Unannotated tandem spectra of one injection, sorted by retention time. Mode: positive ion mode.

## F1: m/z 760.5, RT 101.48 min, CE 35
373.3 74
399.2 51
415.3 43
426.7 51
446.5 50
507.5 50
611.1 91
639.3 181
699.2 48
742.7 112
743.4 999

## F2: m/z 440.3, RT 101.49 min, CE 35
125.0 209
160.9 158
209.1 241
229.2 133
249.4 142
269.2 197
313.0 354
337.1 170
353.5 305
366.0 185
382.4 164
386.8 227
404.8 314
409.0 217
421.6 363
422.4 999
423.3 205
440.5 142

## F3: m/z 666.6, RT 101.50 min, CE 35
341.9 92
358.8 241
397.3 173
415.5 402
456.3 892
483.3 215
497.5 101
537.8 209
597.6 138
618.8 681
626.9 227
631.1 235
632.3 363
639.3 76
649.5 999

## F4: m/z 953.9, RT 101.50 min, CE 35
478.6 193
543.6 318
654.0 439
699.7 284
703.4 120
751.1 892
757.5 340
826.8 268
848.6 502
926.9 699
936.9 163
938.0 999
953.8 269

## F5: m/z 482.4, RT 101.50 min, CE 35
325.4 49
386.3 49
419.2 56
433.7 76
437.5 67
464.7 233
465.4 999

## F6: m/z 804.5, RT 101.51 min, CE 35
299.0 71
311.2 80
329.3 128
357.4 129
373.2 124
375.3 336
462.9 863
683.3 354
743.4 159
773.5 186
786.9 618
787.6 999

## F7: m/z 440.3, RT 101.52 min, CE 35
144.4 72
147.1 66
149.2 86
153.1 79
161.0 107
187.0 127
253.2 237
277.2 81
293.1 145
347.4 127
356.8 80
369.3 142
388.8 236
393.9 403
396.7 161
405.1 594
422.3 999
423.2 398

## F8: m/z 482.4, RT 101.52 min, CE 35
191.2 43
283.3 44
353.2 40
417.3 54
429.5 42
465.3 999

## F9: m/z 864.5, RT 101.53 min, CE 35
285.1 75
355.2 165
463.2 50
477.1 62
523.2 62
566.4 41
567.4 49
593.1 43
639.4 89
655.4 43
743.3 272
770.3 55
833.6 123
845.6 41
847.4 999
864.8 46

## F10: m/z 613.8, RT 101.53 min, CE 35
170.7 71
271.0 290
284.8 76
356.4 107
357.2 153
368.8 110
374.6 158
377.8 123
399.3 185
403.6 120
449.4 73
450.2 111
546.5 60
551.4 76
568.7 160
577.1 216
595.9 999
596.7 339

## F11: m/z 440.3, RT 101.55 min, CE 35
125.3 459
134.9 179
165.2 290
175.1 95
181.2 293
225.2 246
270.5 183
277.2 402
369.3 179
370.8 107
387.0 428
391.3 130
422.6 999
423.3 82

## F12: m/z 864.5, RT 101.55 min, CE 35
292.9 100
309.1 113
373.3 177
419.2 202
445.6 168
459.5 107
523.3 276
593.2 85
594.3 156
636.2 127
655.6 85
674.4 428
743.2 999
819.8 152
828.8 107
829.6 104
845.5 184
847.5 877

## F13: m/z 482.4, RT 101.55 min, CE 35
465.2 999

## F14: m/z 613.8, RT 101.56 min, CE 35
222.2 407
223.2 447
333.4 616
343.1 255
356.2 470
383.2 744
396.8 366
444.2 354
467.6 211
529.4 465
568.2 874
577.3 587
577.9 601
582.2 999
596.4 577

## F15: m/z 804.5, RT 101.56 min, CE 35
285.0 49
339.2 50
373.9 44
459.2 62
511.7 54
537.4 86
683.2 174
700.4 68
716.4 105
786.1 95
787.3 999

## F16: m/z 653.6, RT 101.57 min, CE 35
283.8 217
314.1 322
318.4 280
323.1 237
332.9 140
383.5 615
389.5 180
401.4 338
443.4 525
469.3 539
547.2 205
571.5 553
579.6 312
583.3 205
599.6 413
603.6 150
625.1 368
635.5 999

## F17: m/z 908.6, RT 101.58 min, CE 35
311.1 314
373.0 61
497.4 56
552.7 68
565.3 179
655.7 104
683.4 47
711.3 69
802.7 101
808.9 50
812.6 113
822.7 56
833.7 65
872.1 90
890.1 43
891.4 999
894.0 72

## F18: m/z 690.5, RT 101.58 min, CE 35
195.0 342
286.9 208
327.6 191
408.0 287
414.5 323
435.8 999
462.9 293
555.2 213
641.4 112
643.7 173
672.0 581
673.2 185

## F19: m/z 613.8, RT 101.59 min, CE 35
200.0 122
223.9 360
330.4 80
359.1 470
375.4 999
397.4 40
415.2 153
456.7 122
478.9 265
491.4 68
495.4 52
518.8 183
525.6 265
548.3 309
578.5 165
582.2 318
596.2 229

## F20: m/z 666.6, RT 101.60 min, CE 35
218.3 441
312.5 136
341.0 174
411.0 178
435.1 244
456.2 255
467.5 280
488.6 172
589.7 999
610.6 311
631.6 244
648.9 306

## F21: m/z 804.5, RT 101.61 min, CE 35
225.3 594
373.4 100
470.5 493
489.2 288
561.4 149
563.4 339
683.1 188
699.4 544
762.7 338
787.2 999
787.8 174

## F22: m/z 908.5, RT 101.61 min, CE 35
329.1 835
337.0 325
401.2 433
683.4 356
765.0 237
787.6 999
891.5 740

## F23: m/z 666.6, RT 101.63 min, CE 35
205.3 161
338.5 659
341.6 121
371.4 573
384.4 107
390.6 109
410.2 789
417.2 316
529.3 161
537.6 339
583.4 220
587.0 202
599.8 188
621.0 182
635.2 442
647.6 270
649.4 999

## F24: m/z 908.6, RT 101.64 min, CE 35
314.9 97
329.3 502
399.3 273
510.3 69
596.2 93
639.3 313
653.3 85
674.4 83
699.5 216
743.7 46
785.3 178
787.4 374
788.9 219
847.5 116
876.6 58
891.1 999
891.7 481
908.5 534

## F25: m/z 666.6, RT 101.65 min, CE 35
262.3 160
279.3 288
312.0 287
336.1 146
426.3 212
464.7 126
524.9 359
541.5 383
544.4 173
558.6 167
589.3 205
604.4 287
617.4 149
630.6 999
631.8 329
634.2 331
648.3 199
649.3 602

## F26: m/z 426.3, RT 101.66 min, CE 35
133.1 162
140.9 217
164.9 152
167.1 405
206.3 116
239.3 174
313.3 232
318.4 117
339.3 227
342.4 141
353.4 242
372.5 174
375.1 197
381.2 289
383.3 492
389.8 273
408.1 999
409.4 287

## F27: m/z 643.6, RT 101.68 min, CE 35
221.2 143
241.1 115
243.2 137
265.0 189
330.6 177
401.3 206
434.1 162
508.1 179
557.7 239
573.3 380
586.0 113
590.2 170
598.0 171
607.3 203
614.6 114
625.7 999
626.4 500
643.8 160

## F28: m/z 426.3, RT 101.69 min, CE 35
143.0 136
154.0 75
169.0 80
181.2 74
189.0 114
239.2 122
270.9 139
339.3 83
357.3 74
359.1 233
363.1 127
373.1 227
384.3 65
390.3 345
395.3 236
407.9 999
408.6 102

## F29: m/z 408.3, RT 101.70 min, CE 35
147.1 48
149.0 59
195.1 99
213.5 57
231.0 42
287.2 53
373.3 72
377.3 999
390.0 186

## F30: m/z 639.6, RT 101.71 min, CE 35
249.4 419
304.5 123
312.1 96
359.4 183
369.4 659
371.3 297
373.3 115
383.3 114
389.3 999
407.0 301
430.2 113
512.1 129
569.6 127
578.8 134
583.5 123
590.5 157
611.6 510
621.3 722

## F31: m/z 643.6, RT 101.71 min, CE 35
229.1 448
234.6 977
279.3 821
295.4 437
323.4 943
325.2 421
354.3 578
451.3 999
455.7 608
491.5 655
508.3 973
517.3 739
594.5 712
607.5 660
608.3 763
612.5 726
625.1 526
627.1 796

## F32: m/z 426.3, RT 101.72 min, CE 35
151.1 101
159.3 195
175.8 158
187.3 166
234.9 379
245.1 361
251.0 248
263.2 185
270.0 311
281.3 238
300.3 97
334.2 134
356.0 164
357.3 141
377.1 245
394.9 319
408.2 999
409.5 297

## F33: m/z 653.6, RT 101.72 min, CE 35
247.4 161
303.4 338
368.9 116
383.5 133
389.2 94
403.4 95
407.2 288
417.6 240
429.3 89
443.3 132
470.3 129
471.4 80
499.4 162
543.6 81
599.7 283
605.0 89
611.4 270
635.5 999

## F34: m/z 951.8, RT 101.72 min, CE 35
313.1 148
432.3 92
488.6 89
503.0 144
522.4 85
523.0 184
607.6 88
628.3 210
667.5 62
681.5 83
831.2 611
885.6 187
891.6 136
894.2 131
934.0 332
935.2 999
936.0 700
937.0 663

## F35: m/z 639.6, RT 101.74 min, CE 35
189.1 160
221.2 150
267.1 101
300.9 93
319.3 82
323.6 85
341.5 136
351.4 80
369.1 254
371.3 250
373.2 125
389.0 999
406.8 303
409.4 68
428.1 64
611.6 560
621.5 893
622.6 108

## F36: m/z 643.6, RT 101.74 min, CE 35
191.2 327
205.0 347
220.9 206
240.3 160
251.2 151
265.1 303
282.4 218
287.8 159
354.1 206
371.8 165
427.5 310
434.0 216
445.1 304
581.6 170
608.3 392
625.8 935
626.6 999
643.6 267

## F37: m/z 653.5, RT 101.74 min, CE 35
200.8 502
239.3 424
265.3 102
311.4 128
313.1 359
322.9 137
355.0 176
369.5 447
383.3 744
387.1 346
401.4 779
443.5 743
453.5 354
537.6 580
553.7 193
599.7 216
622.4 118
635.4 999

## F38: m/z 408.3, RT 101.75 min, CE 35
195.2 47
221.0 76
323.2 68
337.4 89
349.0 42
377.2 999
390.3 122
391.0 53

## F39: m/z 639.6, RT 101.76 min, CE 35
299.5 95
303.1 101
331.3 130
341.2 168
359.2 102
369.3 277
371.3 328
387.5 111
389.3 999
404.9 102
517.0 130
559.8 149
575.5 253
583.5 137
593.6 102
611.6 437
620.7 123
621.5 640

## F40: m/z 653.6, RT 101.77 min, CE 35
201.0 227
219.2 110
242.1 200
323.1 133
325.4 150
369.5 92
383.4 318
389.3 404
401.5 268
425.5 70
439.4 133
471.2 130
481.8 193
528.5 131
551.4 121
618.8 147
625.6 227
635.6 999

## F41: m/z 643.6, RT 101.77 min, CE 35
217.3 80
233.8 72
315.3 103
316.8 58
411.2 255
419.6 90
428.4 87
508.3 118
523.2 637
541.5 78
567.2 265
574.6 120
577.4 152
609.5 188
626.9 999
627.6 300

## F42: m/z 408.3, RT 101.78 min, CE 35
233.3 58
261.0 45
281.6 43
327.3 43
348.1 64
355.6 46
377.3 999
390.6 321

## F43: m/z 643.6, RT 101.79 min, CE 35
237.3 249
280.1 183
301.5 232
310.8 138
321.3 86
403.1 86
425.1 96
481.2 499
491.1 191
523.2 715
557.7 86
571.2 289
595.1 896
598.6 94
609.2 586
627.0 999
627.6 547

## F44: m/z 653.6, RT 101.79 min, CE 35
219.2 215
341.0 234
372.4 89
383.4 96
385.2 445
389.2 139
431.1 83
471.2 360
523.6 57
599.6 319
610.6 436
635.5 999
636.3 141

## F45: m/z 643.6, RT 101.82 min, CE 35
192.8 93
249.2 79
286.8 69
307.3 75
341.3 68
388.0 86
459.5 52
483.3 80
487.3 47
523.1 606
563.8 94
577.4 76
600.1 133
607.3 64
608.4 145
609.5 48
617.0 61
627.2 999

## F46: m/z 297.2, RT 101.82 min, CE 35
123.1 55
135.1 69
211.1 64
233.1 97
243.2 80
253.3 46
277.3 41
279.3 999

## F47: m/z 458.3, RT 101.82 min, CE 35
165.3 94
191.3 603
207.2 259
268.2 57
283.3 127
287.3 243
305.5 134
314.7 126
342.2 95
349.0 94
395.4 80
409.1 312
427.3 999
439.1 187
440.1 665
440.8 290
441.6 331

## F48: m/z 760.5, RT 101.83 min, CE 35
222.8 67
354.9 58
447.6 41
639.2 181
655.7 64
743.4 999

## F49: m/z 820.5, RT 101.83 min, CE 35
295.3 279
477.3 119
489.4 111
587.7 138
593.1 41
653.3 157
699.3 891
711.2 173
802.5 160
803.3 999
820.6 96

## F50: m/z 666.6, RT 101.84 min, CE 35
319.1 222
327.3 227
337.1 260
377.5 338
397.0 264
463.7 344
469.6 364
582.8 818
599.6 368
608.6 612
619.0 460
626.4 624
627.5 300
628.7 278
636.2 302
639.3 280
649.6 999
651.3 275

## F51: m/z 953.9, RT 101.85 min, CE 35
266.9 255
329.4 153
375.2 301
395.8 124
515.5 135
524.0 185
703.7 150
728.3 202
760.8 261
832.0 312
832.6 110
866.2 105
894.9 270
919.5 230
935.7 359
937.0 944
938.0 999
954.1 127

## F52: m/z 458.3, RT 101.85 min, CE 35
185.3 257
205.1 899
207.3 416
208.9 279
238.4 262
298.0 222
304.2 220
359.5 338
389.2 213
394.4 840
407.2 458
414.3 267
416.9 343
427.3 999
429.2 300
430.4 513
440.1 929
441.3 885

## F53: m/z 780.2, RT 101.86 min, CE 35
227.2 472
235.1 272
498.5 707
500.7 380
516.6 999
552.9 523
573.1 533
689.5 267
715.5 306
743.4 630
754.2 172
762.8 260
763.5 522
764.3 368

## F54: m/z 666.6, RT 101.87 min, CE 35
218.6 271
389.4 507
415.4 529
469.2 264
491.4 379
575.1 183
621.4 492
623.5 354
631.5 999
649.3 996
650.1 310

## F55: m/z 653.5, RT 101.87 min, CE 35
207.1 333
215.3 358
229.2 355
256.9 419
323.3 296
336.9 330
383.4 486
401.6 993
465.3 411
485.4 380
497.4 297
564.7 294
582.9 225
586.3 674
599.6 999
604.8 908
607.6 419
635.5 902

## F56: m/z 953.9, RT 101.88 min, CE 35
504.6 478
578.3 266
585.5 333
610.5 541
703.4 347
728.4 134
767.3 219
788.3 65
832.3 144
861.4 103
935.8 234
936.5 350
938.0 999
953.8 195

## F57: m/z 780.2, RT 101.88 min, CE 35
312.1 364
407.1 999
449.4 392
482.9 392
551.3 498
584.2 288
609.7 289
628.5 156
653.5 313
673.4 232
685.8 803
716.5 737
718.3 327
720.8 140
735.9 703
736.6 148
777.9 128
779.9 352

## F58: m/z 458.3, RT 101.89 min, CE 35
135.1 82
208.0 105
231.0 239
271.1 165
277.3 492
285.2 54
329.1 81
355.2 137
373.6 138
387.2 154
389.3 248
390.9 126
405.1 195
422.4 64
426.3 215
427.5 248
440.1 999
441.3 913

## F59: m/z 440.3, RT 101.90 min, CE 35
145.0 62
156.7 183
175.0 95
197.3 89
229.2 62
289.1 91
301.3 237
315.1 170
353.5 110
355.9 66
366.3 80
387.0 311
395.1 157
396.3 174
407.4 89
408.4 141
421.4 218
422.2 999

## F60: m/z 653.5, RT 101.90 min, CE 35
201.1 392
219.0 181
271.2 195
355.4 292
383.2 360
389.2 205
401.4 166
425.3 298
443.4 441
457.4 221
485.3 158
524.5 194
554.2 186
583.2 170
585.7 349
602.7 211
635.4 999
636.0 414

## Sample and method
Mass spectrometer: LTQ-FT (Thermo Fisher Scientific)
Sample: blank or medium control
Project: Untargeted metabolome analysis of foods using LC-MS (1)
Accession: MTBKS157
